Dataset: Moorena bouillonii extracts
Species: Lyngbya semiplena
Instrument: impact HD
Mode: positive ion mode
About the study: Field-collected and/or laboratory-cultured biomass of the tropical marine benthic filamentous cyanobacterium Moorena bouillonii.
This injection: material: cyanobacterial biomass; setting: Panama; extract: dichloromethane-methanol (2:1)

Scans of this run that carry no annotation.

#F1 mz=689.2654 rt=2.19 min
mz=507.2357 int=75
mz=508.2423 int=24
mz=551.2648 int=24
mz=567.2596 int=999
mz=568.2617 int=416
mz=569.2655 int=84
mz=581.2443 int=61
mz=582.2504 int=25
mz=582.2764 int=28
mz=592.2684 int=45
mz=593.2728 int=52
mz=595.2556 int=98
mz=596.2576 int=39
mz=609.2711 int=126
mz=610.2785 int=436
mz=611.2818 int=175
mz=612.2892 int=34
mz=689.2653 int=527

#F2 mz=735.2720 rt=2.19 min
mz=395.2739 int=47
mz=519.2416 int=33
mz=524.2386 int=48
mz=525.2428 int=66
mz=526.2567 int=140
mz=527.2632 int=70
mz=537.2365 int=32
mz=540.2654 int=30
mz=551.2640 int=116
mz=552.2740 int=55
mz=553.2439 int=47
mz=554.2487 int=34
mz=567.2593 int=577
mz=568.2627 int=305
mz=569.2739 int=999
mz=570.2794 int=354
mz=571.2823 int=78
mz=581.2397 int=42
mz=582.2401 int=34
mz=583.2531 int=30
mz=595.2502 int=75
mz=596.2609 int=34
mz=597.2712 int=30
mz=611.2473 int=99
mz=612.2582 int=55
mz=613.2665 int=185
mz=614.2659 int=69
mz=624.2527 int=40
mz=638.2870 int=34
mz=648.2618 int=322
mz=649.2649 int=141
mz=653.2586 int=33
mz=656.2786 int=44
mz=703.2416 int=31
mz=733.2551 int=230
mz=735.2709 int=520

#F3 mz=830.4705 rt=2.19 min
mz=371.1610 int=7
mz=452.2178 int=7
mz=465.1561 int=11
mz=470.2237 int=8
mz=491.1341 int=13
mz=492.1382 int=8
mz=531.1294 int=7
mz=547.1588 int=16
mz=575.1577 int=10
mz=577.1624 int=6
mz=593.1673 int=8
mz=646.3514 int=22
mz=647.3464 int=7
mz=651.3467 int=8
mz=681.2195 int=15
mz=682.2287 int=7
mz=684.2183 int=8
mz=692.3630 int=9
mz=708.2078 int=6
mz=708.3613 int=22
mz=709.2169 int=88
mz=710.2178 int=41
mz=711.2148 int=39
mz=712.2166 int=18
mz=713.3892 int=25
mz=714.4039 int=13
mz=731.4032 int=14
mz=732.4160 int=11
mz=737.2142 int=99
mz=738.2172 int=42
mz=739.2057 int=39
mz=740.2169 int=27
mz=741.1887 int=8
mz=747.0155 int=16
mz=828.2680 int=16
mz=830.4719 int=999

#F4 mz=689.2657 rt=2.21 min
mz=507.2356 int=53
mz=508.2390 int=27
mz=551.2626 int=29
mz=567.2596 int=999
mz=568.2623 int=377
mz=569.2656 int=78
mz=581.2425 int=61
mz=581.2690 int=57
mz=582.2772 int=42
mz=592.2686 int=40
mz=593.2750 int=52
mz=595.2556 int=85
mz=596.2595 int=43
mz=609.2721 int=137
mz=610.2780 int=460
mz=611.2800 int=176
mz=612.2852 int=38
mz=689.2657 int=486

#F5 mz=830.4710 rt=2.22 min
mz=371.1561 int=8
mz=452.2090 int=21
mz=463.1414 int=9
mz=491.1387 int=9
mz=492.1457 int=6
mz=531.1389 int=6
mz=547.1712 int=7
mz=552.2645 int=6
mz=575.1575 int=18
mz=576.1600 int=6
mz=577.1464 int=8
mz=594.1742 int=8
mz=646.3481 int=26
mz=647.3591 int=6
mz=681.2261 int=24
mz=682.2285 int=7
mz=683.2198 int=9
mz=692.3718 int=9
mz=708.2151 int=7
mz=708.3658 int=11
mz=709.2218 int=65
mz=709.3516 int=7
mz=710.2216 int=34
mz=711.2255 int=22
mz=712.2094 int=11
mz=713.3919 int=18
mz=714.3995 int=9
mz=731.4025 int=17
mz=732.4039 int=10
mz=737.2122 int=91
mz=738.2178 int=28
mz=739.2144 int=44
mz=740.2121 int=15
mz=741.2060 int=7
mz=828.2719 int=7
mz=830.4711 int=999

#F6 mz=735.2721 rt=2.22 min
mz=524.2350 int=55
mz=525.2487 int=146
mz=526.2544 int=122
mz=527.2615 int=52
mz=551.2645 int=134
mz=552.2649 int=69
mz=553.2446 int=44
mz=554.2523 int=42
mz=565.2421 int=41
mz=566.2493 int=35
mz=567.2592 int=604
mz=568.2641 int=269
mz=569.2735 int=999
mz=570.2796 int=475
mz=571.2822 int=65
mz=572.2386 int=45
mz=581.2365 int=44
mz=582.2471 int=42
mz=583.2916 int=48
mz=595.2548 int=43
mz=596.2637 int=46
mz=598.2650 int=36
mz=611.2491 int=97
mz=612.2576 int=35
mz=613.2635 int=190
mz=614.2715 int=90
mz=615.2728 int=50
mz=627.2778 int=36
mz=641.2634 int=33
mz=648.2615 int=264
mz=649.2644 int=121
mz=653.2612 int=53
mz=655.2740 int=46
mz=656.2812 int=62
mz=733.2586 int=222
mz=735.2706 int=638

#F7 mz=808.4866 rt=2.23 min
mz=70.0303 int=32
mz=86.0658 int=98
mz=121.0725 int=22
mz=217.1370 int=52
mz=218.1023 int=64
mz=220.1523 int=23
mz=228.0859 int=125
mz=229.0935 int=42
mz=246.1024 int=51
mz=262.1295 int=105
mz=331.1547 int=310
mz=331.1936 int=369
mz=332.1627 int=65
mz=332.1939 int=69
mz=333.1634 int=25
mz=333.2048 int=25
mz=359.1885 int=171
mz=360.1917 int=53
mz=361.2453 int=23
mz=371.1504 int=33
mz=379.2473 int=39
mz=416.2508 int=40
mz=444.1873 int=24
mz=444.2458 int=999
mz=445.2478 int=344
mz=446.2468 int=71
mz=499.2515 int=26
mz=543.3113 int=82
mz=544.3223 int=39
mz=636.2427 int=26
mz=780.5148 int=25
mz=808.4894 int=109

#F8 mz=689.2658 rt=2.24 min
mz=507.2351 int=51
mz=551.2614 int=36
mz=567.2594 int=999
mz=568.2623 int=349
mz=569.2654 int=70
mz=581.2411 int=71
mz=582.2415 int=25
mz=582.2792 int=31
mz=592.2679 int=43
mz=593.2756 int=46
mz=595.2562 int=77
mz=596.2581 int=40
mz=609.2697 int=127
mz=610.2780 int=439
mz=611.2824 int=181
mz=612.2858 int=36
mz=689.2651 int=452

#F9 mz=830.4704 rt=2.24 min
mz=288.1519 int=9
mz=371.1529 int=7
mz=452.2151 int=5
mz=453.2137 int=6
mz=463.1369 int=10
mz=465.1529 int=7
mz=470.2214 int=5
mz=503.1347 int=5
mz=531.1306 int=5
mz=549.1628 int=6
mz=575.1582 int=15
mz=577.1510 int=5
mz=593.1642 int=11
mz=646.3486 int=16
mz=651.3261 int=5
mz=681.2243 int=12
mz=682.2280 int=6
mz=683.2251 int=7
mz=691.2067 int=8
mz=692.3668 int=7
mz=708.3688 int=14
mz=709.2146 int=56
mz=710.2230 int=22
mz=711.2107 int=17
mz=712.2241 int=7
mz=713.2042 int=5
mz=713.3914 int=21
mz=714.3918 int=9
mz=731.3951 int=15
mz=732.4065 int=8
mz=737.2087 int=52
mz=738.2173 int=18
mz=739.2070 int=29
mz=740.2216 int=8
mz=830.4703 int=999

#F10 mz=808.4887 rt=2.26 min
mz=86.0654 int=71
mz=217.1373 int=89
mz=218.1021 int=21
mz=220.1561 int=37
mz=228.0854 int=152
mz=229.0896 int=31
mz=230.0954 int=21
mz=246.0963 int=38
mz=262.1305 int=95
mz=263.1331 int=27
mz=331.1562 int=179
mz=331.1919 int=321
mz=332.1615 int=60
mz=332.1964 int=56
mz=359.1912 int=264
mz=360.1947 int=57
mz=361.2282 int=32
mz=371.1557 int=23
mz=407.2776 int=26
mz=444.2445 int=999
mz=445.2513 int=242
mz=446.2459 int=28
mz=513.3061 int=22
mz=543.3162 int=68
mz=544.3184 int=30
mz=805.4597 int=22
mz=808.4883 int=110

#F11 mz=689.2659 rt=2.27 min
mz=507.2367 int=65
mz=551.2642 int=26
mz=567.2589 int=999
mz=568.2623 int=417
mz=569.2678 int=85
mz=581.2441 int=77
mz=582.2751 int=39
mz=592.2677 int=42
mz=593.2769 int=40
mz=595.2518 int=91
mz=596.2571 int=44
mz=609.2701 int=136
mz=610.2792 int=443
mz=611.2824 int=198
mz=612.2805 int=47
mz=689.2656 int=452

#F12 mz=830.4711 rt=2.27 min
mz=439.1841 int=7
mz=452.2068 int=13
mz=470.2249 int=8
mz=491.1360 int=7
mz=513.3002 int=7
mz=519.1284 int=6
mz=531.1285 int=9
mz=547.1487 int=7
mz=575.1523 int=10
mz=593.1666 int=9
mz=617.2349 int=5
mz=646.3538 int=15
mz=647.3494 int=8
mz=681.2206 int=17
mz=682.2288 int=13
mz=683.2197 int=11
mz=691.2092 int=7
mz=708.3577 int=12
mz=709.2219 int=58
mz=710.2273 int=12
mz=711.2051 int=23
mz=712.2118 int=11
mz=713.2247 int=6
mz=713.3916 int=18
mz=717.3742 int=5
mz=731.4004 int=21
mz=732.4063 int=9
mz=734.4072 int=6
mz=737.2156 int=83
mz=738.2205 int=26
mz=739.2079 int=32
mz=740.2151 int=13
mz=741.2136 int=11
mz=747.0079 int=10
mz=828.2749 int=7
mz=830.4711 int=999

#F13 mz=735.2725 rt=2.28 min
mz=361.2226 int=40
mz=375.2478 int=64
mz=475.2089 int=39
mz=519.2363 int=68
mz=524.2385 int=44
mz=525.2487 int=75
mz=526.2586 int=133
mz=527.2635 int=75
mz=539.2673 int=52
mz=551.2646 int=218
mz=552.2717 int=69
mz=553.2435 int=51
mz=555.2566 int=44
mz=565.2421 int=49
mz=567.2593 int=625
mz=568.2611 int=273
mz=569.2753 int=999
mz=570.2768 int=410
mz=571.2789 int=52
mz=572.2343 int=39
mz=582.2440 int=49
mz=595.2544 int=78
mz=597.2690 int=76
mz=611.2498 int=153
mz=612.2674 int=53
mz=613.2605 int=150
mz=614.2629 int=112
mz=623.2413 int=49
mz=624.2576 int=42
mz=641.2507 int=42
mz=648.2654 int=244
mz=649.2661 int=131
mz=650.2626 int=53
mz=656.2747 int=61
mz=733.2581 int=264
mz=735.2692 int=562

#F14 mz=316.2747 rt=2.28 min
mz=70.0308 int=80
mz=81.0378 int=50
mz=83.0548 int=33
mz=85.0687 int=46
mz=88.0438 int=392
mz=95.0555 int=40
mz=106.0574 int=999
mz=107.0621 int=73
mz=128.0405 int=34
mz=131.0601 int=42
mz=255.2182 int=864
mz=256.2266 int=117
mz=298.2634 int=252
mz=299.2709 int=40

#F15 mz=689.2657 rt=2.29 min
mz=507.2378 int=60
mz=550.2564 int=21
mz=551.2624 int=28
mz=567.2592 int=999
mz=568.2622 int=376
mz=569.2638 int=70
mz=581.2422 int=58
mz=582.2497 int=27
mz=582.2784 int=34
mz=592.2695 int=56
mz=593.2768 int=50
mz=595.2532 int=104
mz=596.2567 int=41
mz=609.2728 int=133
mz=610.2786 int=441
mz=611.2810 int=190
mz=612.2845 int=33
mz=659.2516 int=21
mz=689.2656 int=486

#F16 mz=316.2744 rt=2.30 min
mz=69.0361 int=28
mz=70.0312 int=76
mz=71.0349 int=32
mz=81.0364 int=28
mz=85.0711 int=37
mz=88.0451 int=562
mz=95.0547 int=44
mz=106.0366 int=27
mz=106.0576 int=999
mz=107.0596 int=51
mz=109.0760 int=29
mz=116.0410 int=26
mz=135.0563 int=28
mz=173.1098 int=25
mz=254.2393 int=25
mz=255.2173 int=657
mz=256.2219 int=70
mz=298.2638 int=174
mz=299.2654 int=36

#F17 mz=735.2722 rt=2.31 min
mz=313.1425 int=31
mz=475.2111 int=25
mz=524.2431 int=46
mz=525.2505 int=132
mz=526.2531 int=126
mz=527.2589 int=60
mz=539.2578 int=26
mz=551.2651 int=118
mz=552.2692 int=51
mz=565.2415 int=41
mz=567.2610 int=419
mz=568.2639 int=202
mz=569.2749 int=999
mz=570.2780 int=410
mz=571.2855 int=62
mz=581.2453 int=55
mz=582.2535 int=35
mz=584.2618 int=29
mz=585.2695 int=31
mz=595.2532 int=49
mz=596.2646 int=30
mz=597.2633 int=46
mz=611.2506 int=62
mz=612.2536 int=46
mz=613.2666 int=192
mz=614.2663 int=80
mz=615.2612 int=29
mz=622.0370 int=33
mz=638.2817 int=42
mz=648.2583 int=281
mz=649.2667 int=97
mz=650.2677 int=48
mz=656.2847 int=26
mz=703.2272 int=26
mz=733.2595 int=113
mz=735.2734 int=651

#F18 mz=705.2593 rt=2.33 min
mz=371.1552 int=36
mz=391.2371 int=21
mz=524.2414 int=216
mz=525.2452 int=82
mz=549.2439 int=69
mz=553.2510 int=26
mz=557.2809 int=20
mz=567.2590 int=999
mz=568.2620 int=371
mz=569.2673 int=86
mz=570.2673 int=22
mz=583.2548 int=784
mz=584.2566 int=311
mz=585.2669 int=58
mz=598.2773 int=22
mz=609.2610 int=30
mz=611.2505 int=52
mz=622.0328 int=24
mz=625.2706 int=95
mz=626.2745 int=285
mz=627.2725 int=126
mz=639.2454 int=20
mz=644.0090 int=35
mz=675.2444 int=31
mz=676.2524 int=25
mz=677.2606 int=21
mz=703.3990 int=27
mz=705.2621 int=685

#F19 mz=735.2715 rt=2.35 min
mz=510.2662 int=21
mz=525.2474 int=65
mz=526.2562 int=146
mz=527.2636 int=54
mz=537.2493 int=24
mz=540.2689 int=24
mz=551.2621 int=150
mz=552.2671 int=79
mz=553.2468 int=48
mz=554.2500 int=33
mz=565.2454 int=25
mz=567.2627 int=58
mz=568.2684 int=110
mz=569.2742 int=999
mz=570.2785 int=353
mz=571.2800 int=94
mz=581.2328 int=31
mz=595.2520 int=23
mz=596.2621 int=37
mz=597.2719 int=41
mz=613.2656 int=234
mz=614.2711 int=66
mz=624.2597 int=27
mz=627.2781 int=29
mz=638.2732 int=30
mz=647.2547 int=32
mz=648.2619 int=302
mz=649.2647 int=139
mz=650.2612 int=44
mz=655.2761 int=36
mz=656.2820 int=72
mz=657.2850 int=30
mz=703.2500 int=29
mz=704.2429 int=21
mz=733.2501 int=23
mz=735.2708 int=618

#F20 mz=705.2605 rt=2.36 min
mz=433.1952 int=21
mz=524.2406 int=190
mz=525.2457 int=78
mz=539.2575 int=23
mz=549.2511 int=56
mz=550.2372 int=29
mz=566.2537 int=23
mz=567.2585 int=999
mz=568.2608 int=393
mz=569.2651 int=73
mz=570.2651 int=21
mz=583.2530 int=693
mz=584.2560 int=300
mz=585.2563 int=57
mz=597.2255 int=38
mz=608.2562 int=32
mz=609.2664 int=37
mz=611.2504 int=45
mz=612.2549 int=29
mz=622.0244 int=20
mz=625.2605 int=80
mz=626.2712 int=260
mz=627.2748 int=104
mz=628.2756 int=32
mz=644.0160 int=47
mz=646.2469 int=24
mz=703.3076 int=20
mz=705.2592 int=722

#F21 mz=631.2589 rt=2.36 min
mz=163.0895 int=27
mz=335.1805 int=22
mz=509.1404 int=22
mz=509.2530 int=999
mz=510.2539 int=368
mz=510.3214 int=25
mz=511.2609 int=85
mz=522.2533 int=24
mz=523.2339 int=51
mz=524.2712 int=48
mz=534.2603 int=35
mz=535.2629 int=41
mz=536.2751 int=22
mz=537.2491 int=112
mz=538.2505 int=48
mz=551.2319 int=144
mz=551.2614 int=230
mz=552.2686 int=548
mz=553.2749 int=158
mz=554.2744 int=32
mz=569.2299 int=22
mz=611.2520 int=29
mz=628.2902 int=32
mz=629.2754 int=41
mz=631.2614 int=429

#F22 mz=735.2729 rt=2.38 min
mz=299.1290 int=21
mz=525.2477 int=90
mz=526.2559 int=152
mz=527.2617 int=47
mz=528.2641 int=22
mz=537.2467 int=37
mz=551.2650 int=138
mz=552.2662 int=96
mz=553.2484 int=42
mz=554.2508 int=48
mz=565.2437 int=32
mz=567.2601 int=52
mz=568.2661 int=107
mz=569.2762 int=999
mz=570.2775 int=421
mz=571.2817 int=98
mz=581.2405 int=60
mz=582.2459 int=35
mz=596.2623 int=31
mz=597.2709 int=65
mz=598.2736 int=36
mz=613.2657 int=218
mz=614.2651 int=81
mz=624.2604 int=36
mz=638.2770 int=38
mz=639.2798 int=33
mz=647.2516 int=26
mz=648.2610 int=306
mz=649.2646 int=140
mz=650.2660 int=35
mz=655.2772 int=34
mz=656.2844 int=75
mz=657.2957 int=22
mz=675.2548 int=21
mz=703.2417 int=34
mz=735.2722 int=639

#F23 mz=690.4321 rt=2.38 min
mz=334.1544 int=15
mz=478.2834 int=45
mz=479.2816 int=18
mz=507.2368 int=41
mz=508.2423 int=15
mz=521.2175 int=8
mz=541.2811 int=16
mz=549.2430 int=9
mz=550.2507 int=14
mz=551.2670 int=16
mz=567.2581 int=407
mz=568.2623 int=112
mz=569.2650 int=27
mz=570.2795 int=9
mz=581.2258 int=16
mz=581.2794 int=21
mz=582.2783 int=10
mz=583.2847 int=20
mz=584.2919 int=12
mz=592.2713 int=17
mz=593.2712 int=24
mz=594.2623 int=10
mz=595.2525 int=45
mz=596.2562 int=24
mz=597.2431 int=8
mz=600.2946 int=23
mz=609.2678 int=57
mz=610.2776 int=175
mz=611.2775 int=64
mz=612.2784 int=13
mz=629.2587 int=9
mz=658.4035 int=45
mz=659.3969 int=10
mz=687.3087 int=8
mz=688.2925 int=10
mz=690.4320 int=999

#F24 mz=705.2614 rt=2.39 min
mz=524.2376 int=132
mz=525.2459 int=73
mz=539.2610 int=24
mz=549.2472 int=59
mz=567.2587 int=999
mz=568.2620 int=371
mz=569.2651 int=106
mz=581.2817 int=33
mz=583.2551 int=717
mz=584.2560 int=320
mz=585.2659 int=70
mz=597.2683 int=48
mz=608.2579 int=25
mz=609.2769 int=34
mz=610.2770 int=79
mz=611.2503 int=40
mz=612.2486 int=24
mz=622.0428 int=24
mz=625.2619 int=117
mz=626.2736 int=254
mz=627.2776 int=117
mz=628.2772 int=28
mz=644.0212 int=22
mz=646.2498 int=20
mz=675.2576 int=33
mz=702.2882 int=27
mz=703.2842 int=65
mz=705.2599 int=769

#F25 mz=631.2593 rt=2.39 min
mz=109.0741 int=23
mz=338.2609 int=28
mz=509.2519 int=999
mz=510.1853 int=20
mz=510.2560 int=309
mz=511.2586 int=94
mz=522.2693 int=22
mz=523.2337 int=67
mz=523.2677 int=49
mz=524.2331 int=42
mz=534.2651 int=44
mz=535.2642 int=21
mz=537.2516 int=113
mz=538.2523 int=32
mz=551.2308 int=77
mz=551.2624 int=140
mz=552.2701 int=375
mz=553.2773 int=126
mz=554.2715 int=31
mz=571.2545 int=28
mz=601.2603 int=28
mz=628.2810 int=45
mz=629.2623 int=60
mz=631.2610 int=480

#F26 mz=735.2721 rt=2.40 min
mz=521.2137 int=22
mz=525.2495 int=90
mz=526.2530 int=178
mz=527.2574 int=56
mz=537.2447 int=24
mz=540.2354 int=24
mz=541.2783 int=26
mz=551.2637 int=179
mz=552.2665 int=67
mz=553.2507 int=38
mz=554.2466 int=30
mz=565.2430 int=26
mz=567.2581 int=26
mz=568.2668 int=87
mz=569.2747 int=999
mz=570.2785 int=430
mz=571.2823 int=99
mz=579.2609 int=22
mz=581.2393 int=45
mz=582.2461 int=28
mz=596.2666 int=29
mz=597.2690 int=119
mz=598.2745 int=42
mz=613.2639 int=242
mz=614.2657 int=90
mz=624.2567 int=36
mz=647.2520 int=35
mz=648.2598 int=348
mz=649.2676 int=144
mz=650.2679 int=46
mz=655.2774 int=29
mz=656.2856 int=67
mz=657.2889 int=30
mz=703.2398 int=36
mz=705.2548 int=22
mz=735.2726 int=718

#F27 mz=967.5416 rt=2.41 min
mz=159.1166 int=5
mz=648.2415 int=7
mz=735.4098 int=12
mz=736.4236 int=6
mz=967.5411 int=999

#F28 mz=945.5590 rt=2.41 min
mz=87.0501 int=27
mz=130.0603 int=31
mz=134.0710 int=131
mz=143.0586 int=30
mz=159.1158 int=213
mz=215.1109 int=239
mz=216.1139 int=57
mz=233.1120 int=42
mz=239.1229 int=90
mz=257.1366 int=52
mz=260.1732 int=38
mz=291.1595 int=219
mz=292.1606 int=30
mz=329.1858 int=58
mz=360.2307 int=197
mz=361.2336 int=29
mz=371.2091 int=83
mz=372.2226 int=22
mz=443.2808 int=22
mz=471.2664 int=999
mz=472.2687 int=256
mz=473.2744 int=26
mz=584.3527 int=174
mz=585.3500 int=37
mz=655.3915 int=129
mz=656.3925 int=48
mz=816.4781 int=515
mz=817.4832 int=254
mz=818.4820 int=76
mz=819.4908 int=21

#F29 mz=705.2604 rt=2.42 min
mz=347.2061 int=23
mz=507.2389 int=37
mz=524.2383 int=160
mz=525.2394 int=58
mz=549.2465 int=68
mz=550.2547 int=28
mz=553.2449 int=24
mz=567.2596 int=999
mz=568.2624 int=449
mz=569.2623 int=120
mz=581.2715 int=83
mz=582.2778 int=31
mz=583.2530 int=591
mz=584.2569 int=210
mz=585.2545 int=47
mz=593.2765 int=21
mz=595.2544 int=22
mz=608.2728 int=24
mz=609.2724 int=55
mz=610.2777 int=104
mz=611.2562 int=53
mz=612.2469 int=34
mz=622.0256 int=22
mz=623.2858 int=41
mz=624.2971 int=26
mz=625.2750 int=91
mz=626.2772 int=211
mz=627.2739 int=73
mz=628.2709 int=23
mz=642.2632 int=24
mz=644.0142 int=47
mz=670.2451 int=24
mz=702.4107 int=24
mz=703.2838 int=177
mz=703.3919 int=23
mz=705.2606 int=753

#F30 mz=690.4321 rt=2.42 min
mz=478.2848 int=39
mz=479.2841 int=16
mz=507.2421 int=34
mz=508.2436 int=20
mz=541.2789 int=42
mz=542.2853 int=18
mz=549.2496 int=15
mz=551.2615 int=17
mz=567.2581 int=310
mz=568.2626 int=116
mz=569.2612 int=24
mz=570.2950 int=19
mz=581.2260 int=19
mz=581.2821 int=29
mz=582.2393 int=13
mz=583.2925 int=77
mz=584.2947 int=45
mz=585.2983 int=27
mz=592.2762 int=17
mz=593.2686 int=13
mz=595.2493 int=38
mz=600.2916 int=41
mz=601.2905 int=22
mz=609.2617 int=38
mz=610.2805 int=126
mz=611.2837 int=60
mz=612.2878 int=16
mz=629.2469 int=23
mz=648.2481 int=18
mz=655.2844 int=15
mz=658.4036 int=41
mz=659.4039 int=14
mz=669.2858 int=15
mz=687.3018 int=32
mz=688.3079 int=33
mz=690.4321 int=999

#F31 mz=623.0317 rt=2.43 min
mz=193.0310 int=43
mz=269.9240 int=39
mz=289.9318 int=57
mz=290.9163 int=36
mz=329.9507 int=39
mz=331.9439 int=119
mz=351.9514 int=85
mz=353.9463 int=41
mz=393.9634 int=193
mz=395.9605 int=36
mz=413.9706 int=122
mz=415.9673 int=116
mz=455.9832 int=191
mz=457.9799 int=67
mz=475.9903 int=205
mz=477.9859 int=356
mz=540.0043 int=878
mz=541.0067 int=110
mz=558.0156 int=297
mz=559.0186 int=41
mz=621.1599 int=55
mz=623.0316 int=999

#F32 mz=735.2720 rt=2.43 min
mz=525.2479 int=84
mz=526.2554 int=154
mz=527.2576 int=71
mz=537.2504 int=33
mz=551.2648 int=175
mz=552.2684 int=55
mz=553.2559 int=26
mz=554.2485 int=29
mz=565.2441 int=23
mz=568.2675 int=86
mz=569.2744 int=999
mz=570.2791 int=367
mz=571.2819 int=65
mz=581.2371 int=51
mz=582.2397 int=21
mz=596.2659 int=31
mz=597.2691 int=65
mz=598.2678 int=22
mz=613.2657 int=216
mz=614.2710 int=72
mz=624.2564 int=38
mz=638.2744 int=22
mz=647.2532 int=27
mz=648.2615 int=302
mz=649.2661 int=116
mz=650.2642 int=49
mz=655.2758 int=34
mz=656.2816 int=58
mz=703.2426 int=33
mz=735.2728 int=668

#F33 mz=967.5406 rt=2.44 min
mz=159.1160 int=9
mz=280.0922 int=11
mz=631.2838 int=9
mz=735.4119 int=16
mz=967.5419 int=999

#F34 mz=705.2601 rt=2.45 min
mz=181.0617 int=28
mz=206.1092 int=28
mz=317.2145 int=35
mz=349.1879 int=44
mz=496.2425 int=24
mz=524.2408 int=98
mz=525.2414 int=33
mz=549.2461 int=47
mz=550.2552 int=51
mz=567.2586 int=999
mz=568.2614 int=322
mz=569.2680 int=63
mz=581.2346 int=43
mz=581.2797 int=88
mz=582.2759 int=25
mz=583.2559 int=744
mz=584.2545 int=205
mz=585.2572 int=58
mz=595.2447 int=32
mz=605.4186 int=24
mz=609.2720 int=50
mz=610.2777 int=96
mz=611.2574 int=62
mz=615.2740 int=38
mz=620.2245 int=32
mz=624.3032 int=46
mz=625.2734 int=123
mz=626.2737 int=257
mz=627.2770 int=139
mz=642.2619 int=26
mz=644.0235 int=27
mz=646.2364 int=25
mz=702.2949 int=64
mz=703.2780 int=100
mz=703.3859 int=40
mz=705.2627 int=539

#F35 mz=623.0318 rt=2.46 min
mz=149.0002 int=40
mz=289.9321 int=60
mz=290.9162 int=37
mz=291.9273 int=43
mz=331.9441 int=98
mz=351.9528 int=85
mz=353.9478 int=37
mz=373.9585 int=36
mz=393.9638 int=207
mz=395.9596 int=40
mz=413.9710 int=122
mz=415.9670 int=128
mz=455.9832 int=175
mz=457.9786 int=58
mz=475.9897 int=219
mz=477.9857 int=332
mz=478.9851 int=41
mz=540.0041 int=868
mz=541.0073 int=102
mz=558.0148 int=275
mz=621.1605 int=48
mz=623.0313 int=999

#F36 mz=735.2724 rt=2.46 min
mz=525.2470 int=92
mz=526.2545 int=162
mz=527.2579 int=64
mz=537.2488 int=22
mz=541.2739 int=23
mz=551.2640 int=151
mz=552.2694 int=67
mz=553.2579 int=32
mz=554.2462 int=31
mz=565.2446 int=37
mz=568.2641 int=85
mz=569.2745 int=999
mz=570.2789 int=333
mz=571.2805 int=59
mz=581.2390 int=45
mz=582.2449 int=31
mz=595.2480 int=20
mz=597.2698 int=104
mz=598.2709 int=30
mz=613.2668 int=260
mz=614.2665 int=91
mz=615.2685 int=29
mz=624.2577 int=32
mz=627.2727 int=21
mz=638.2743 int=32
mz=639.2757 int=26
mz=648.2618 int=345
mz=649.2637 int=119
mz=650.2614 int=45
mz=655.2714 int=36
mz=656.2838 int=66
mz=657.2874 int=24
mz=703.2449 int=45
mz=735.2731 int=561

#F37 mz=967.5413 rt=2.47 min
mz=497.2700 int=10
mz=643.1379 int=11
mz=735.3931 int=10
mz=967.5405 int=999

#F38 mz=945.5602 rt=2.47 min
mz=87.0492 int=44
mz=134.0720 int=78
mz=143.0569 int=31
mz=159.1163 int=271
mz=215.1111 int=295
mz=216.0869 int=37
mz=216.1168 int=42
mz=229.1255 int=22
mz=233.1124 int=61
mz=239.1255 int=141
mz=240.1311 int=24
mz=257.1380 int=65
mz=260.1717 int=46
mz=261.1765 int=25
mz=291.1591 int=229
mz=292.1624 int=30
mz=329.1887 int=78
mz=360.2307 int=180
mz=361.2324 int=52
mz=371.2101 int=91
mz=372.2162 int=23
mz=443.2646 int=51
mz=471.2669 int=999
mz=472.2703 int=241
mz=473.2675 int=44
mz=584.3561 int=112
mz=585.3571 int=63
mz=655.3931 int=104
mz=656.3948 int=61
mz=657.3939 int=26
mz=816.4769 int=360
mz=817.4791 int=232
mz=818.4837 int=62

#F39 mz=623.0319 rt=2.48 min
mz=269.9243 int=40
mz=289.9320 int=57
mz=331.9443 int=103
mz=351.9511 int=72
mz=353.9473 int=37
mz=373.9571 int=38
mz=393.9649 int=197
mz=413.9714 int=113
mz=415.9663 int=118
mz=455.9827 int=168
mz=457.9799 int=48
mz=475.9904 int=191
mz=477.9865 int=324
mz=540.0042 int=799
mz=541.0067 int=97
mz=558.0153 int=273
mz=623.0321 int=999

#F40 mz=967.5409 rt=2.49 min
mz=643.1390 int=17
mz=810.0422 int=15
mz=967.5394 int=999
